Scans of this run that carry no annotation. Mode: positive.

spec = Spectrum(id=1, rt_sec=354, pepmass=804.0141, mz_values=[184.073,782.570,745.557,520.339,502.331,185.076,783.571,599.502,166.062,125.000,648.509,744.548], intensity_values=[100,41,17,4,4,2,2,2,2,2,1,1])

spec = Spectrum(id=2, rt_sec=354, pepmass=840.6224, mz_values=[782.569,840.618,184.073,655.556,745.559,651.534], intensity_values=[100,18,13,3,2,1])

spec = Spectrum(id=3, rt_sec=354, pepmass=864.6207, mz_values=[806.569,782.570,184.073,864.617,840.615,679.562,655.555,604.538], intensity_values=[100,37,20,16,4,1,1,1])

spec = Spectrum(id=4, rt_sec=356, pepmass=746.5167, mz_values=[184.073,706.536,185.076,720.493,359.258,720.543,186.078,605.490,388.260,361.273,385.275,744.205,386.244], intensity_values=[100,58,26,12,11,10,9,7,6,5,5,5,3])

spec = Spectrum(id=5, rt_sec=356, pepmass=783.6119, mz_values=[184.073,185.076,781.095,746.560,521.342,520.336,86.098,125.001,609.488,750.508,503.332,600.504,502.324], intensity_values=[100,35,15,6,4,3,3,3,2,2,2,2,2])

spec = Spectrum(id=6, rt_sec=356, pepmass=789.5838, mz_values=[648.505,604.537,785.578,647.501,603.533,184.074,783.577,185.078,787.038], intensity_values=[100,34,32,9,5,4,2,1,1])

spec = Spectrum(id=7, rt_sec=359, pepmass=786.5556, mz_values=[184.074,729.590,645.484,743.460,185.077,186.078,623.503,164.008,187.081,784.024,711.582,663.489,784.093,337.274,463.216], intensity_values=[100,71,64,33,11,10,7,6,3,2,2,2,2,2,2])

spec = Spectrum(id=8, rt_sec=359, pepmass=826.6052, mz_values=[768.553,826.594,804.551,184.073,627.533,745.475,621.483,599.502,746.559,641.545,341.304,766.121], intensity_values=[100,54,49,18,15,9,8,7,6,2,1,1])

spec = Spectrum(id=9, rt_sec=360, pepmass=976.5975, mz_values=[782.568,768.553,976.594,826.595,184.073,627.536,804.551,599.502,641.552], intensity_values=[100,48,28,28,16,9,4,4,1])

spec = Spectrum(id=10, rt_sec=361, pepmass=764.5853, mz_values=[623.501,706.537,337.274,184.074,756.555,621.532,762.109,330.279,203.179], intensity_values=[100,14,12,10,10,2,2,1,1])

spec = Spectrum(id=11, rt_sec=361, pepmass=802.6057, mz_values=[795.573,184.074,744.553,802.598,185.076,794.574,619.466,647.505,759.433], intensity_values=[100,41,33,8,5,2,1,1,1])

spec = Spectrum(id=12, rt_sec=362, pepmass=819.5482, mz_values=[795.570,744.548,184.073,802.540,802.489,802.594,619.465,647.498,743.464,185.076,743.504,603.535,759.434,473.196,802.689,498.231,761.569,650.515,630.526], intensity_values=[100,80,36,20,14,8,5,4,3,3,2,2,2,2,1,1,1,1,1])

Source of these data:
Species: Rattus norvegicus
Preparation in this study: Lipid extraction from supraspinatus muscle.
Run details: health: rotator cuff tear; time: 60 days after surgery; setting: right shoulder; material: supraspinatus muscle
Study: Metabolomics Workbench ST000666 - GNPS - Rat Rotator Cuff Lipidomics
